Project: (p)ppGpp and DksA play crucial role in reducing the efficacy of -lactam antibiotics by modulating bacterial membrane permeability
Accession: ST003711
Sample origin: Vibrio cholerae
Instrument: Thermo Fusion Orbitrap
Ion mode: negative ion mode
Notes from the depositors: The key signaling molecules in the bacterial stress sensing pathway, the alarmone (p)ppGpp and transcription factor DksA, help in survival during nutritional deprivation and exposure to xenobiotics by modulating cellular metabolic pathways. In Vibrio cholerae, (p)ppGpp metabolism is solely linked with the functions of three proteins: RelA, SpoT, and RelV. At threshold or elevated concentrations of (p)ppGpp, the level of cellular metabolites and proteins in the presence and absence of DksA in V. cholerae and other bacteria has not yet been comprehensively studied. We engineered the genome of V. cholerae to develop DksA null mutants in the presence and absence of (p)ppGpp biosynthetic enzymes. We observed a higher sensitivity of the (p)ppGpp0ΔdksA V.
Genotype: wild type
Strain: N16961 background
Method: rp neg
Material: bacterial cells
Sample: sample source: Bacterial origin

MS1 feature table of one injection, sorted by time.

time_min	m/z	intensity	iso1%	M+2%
12.64	91.0145	1.3e4	-	-
12.64	164.9984	6.7e3	-	-
12.64	260.9322	4.2e3	-	-
12.64	88.9879	3.3e3	-	-
12.67	242.9760	1.4e4	-	-
12.67	152.9253	3.3e3	-	-
12.70	180.8996	1.6e4	-	-
12.70	298.9436	4.8e3	-	-
12.70	100.0038	4.2e3	-	-
12.70	321.9045	4.0e3	-	-
12.70	186.9339	3.0e3	-	-
12.73	222.9502	3.7e3	-	-
12.73	218.9635	2.3e3	-	-
12.76	96.9599	2.7e4	-	-
12.76	336.9308	4.6e3	-	-
12.76	292.9584	3.8e3	-	-
12.76	115.0147	3.5e3	-	-
12.79	101.0242	2.9e4	-	-
12.79	91.0137	1.5e4	-	-
12.79	112.9996	1.3e4	-	-
12.79	272.9674	4.0e3	-	-
12.79	274.9604	3.9e3	-	-
12.82	196.9439	1.8e4	-	-
12.82	90.9952	1.1e4	-	-
12.82	91.2349	6.4e3	-	-
12.82	204.9934	4.5e3	-	-
12.82	138.8600	4.2e3	-	-
12.82	111.0086	3.6e3	-	-
12.85	114.9895	7.8e3	-	-
12.85	255.2332	3.0e3	-	-
12.85	278.9029	2.8e3	-	-
12.88	136.8630	2.4e4	-	-
12.88	90.9927	1.8e4	-	-
12.88	203.8863	4.1e3	-	-
12.88	132.0301	4.1e3	-	-
12.88	191.9305	3.5e3	-	-
12.88	169.0869	3.3e3	-	-
12.88	112.9707	3.1e3	-	-
12.91	184.9159	4.6e3	-	-
12.91	127.0013	3.7e3	-	-
12.91	154.9281	3.2e3	-	-
12.91	171.8319	2.7e3	-	-
12.94	406.9032	4.9e3	-	-
12.94	511.8530	4.5e3	-	-
12.97	169.8336	8.9e3	-	-
12.97	248.9229	4.5e3	-	-
12.97	362.9348	4.4e3	-	-
12.97	314.9529	3.3e3	-	-
12.97	222.9847	3.2e3	-	-
12.97	112.0038	3.0e3	-	-
12.97	189.8706	2.9e3	-	-
13.00	117.0191	2.9e4	-	-
13.00	482.8996	4.8e3	-	-
13.00	236.9365	4.3e3	-	-
13.00	327.8773	4.0e3	-	-
13.00	229.9599	3.7e3	-	-
13.00	214.9534	3.3e3	-	-
13.00	161.8756	3.0e3	-	-
13.00	376.9036	2.4e3	-	-
13.02	356.9199	8.1e3	-	-
13.02	266.9521	4.9e3	-	-
13.02	163.9286	4.4e3	-	-
13.02	204.9246	3.7e3	-	-
13.02	155.0349	3.7e3	-	-
13.02	242.8876	2.7e3	-	-
13.02	76.0119	2.6e3	-	-
13.05	114.9897	8.5e3	-	-
13.05	228.9029	5.1e3	-	-
13.05	364.9353	5.1e3	-	-
13.05	338.9164	3.7e3	-	-
13.05	576.8638	3.3e3	-	-
13.08	90.9931	2.1e4	-	-
13.08	91.0144	1.6e4	-	-
13.08	219.9515	5.7e3	-	-
13.08	412.8988	3.4e3	-	-
13.08	318.9298	3.2e3	-	-
13.08	536.8843	2.7e3	-	-
13.11	199.0975	3.4e3	-	-
13.14	452.8499	4.2e3	-	-
13.14	173.5481	3.5e3	-	-
13.14	133.0140	3.1e3	-	-
13.14	249.9050	2.8e3	-	-
13.14	90.9520	2.6e3	-	-
13.17	334.9397	5.6e3	-	-
13.17	440.9119	4.0e3	-	-
13.17	392.8687	2.9e3	-	-
13.20	208.9364	8.1e3	-	-
13.20	367.9066	5.3e3	-	-
13.20	238.9371	4.1e3	-	-
13.20	392.9302	4.1e3	-	-
13.23	372.9017	4.5e3	-	-
13.23	527.8721	2.7e3	-	-
13.23	191.0197	2.4e3	-	-
13.26	183.0662	2.9e3	-	-
13.30	191.9305	6.3e3	-	-
13.30	209.9191	5.4e3	-	-
13.30	375.8439	4.3e3	-	-
13.30	324.9083	3.9e3	-	-
13.30	592.8367	3.8e3	-	-
13.30	188.8614	2.7e3	-	-
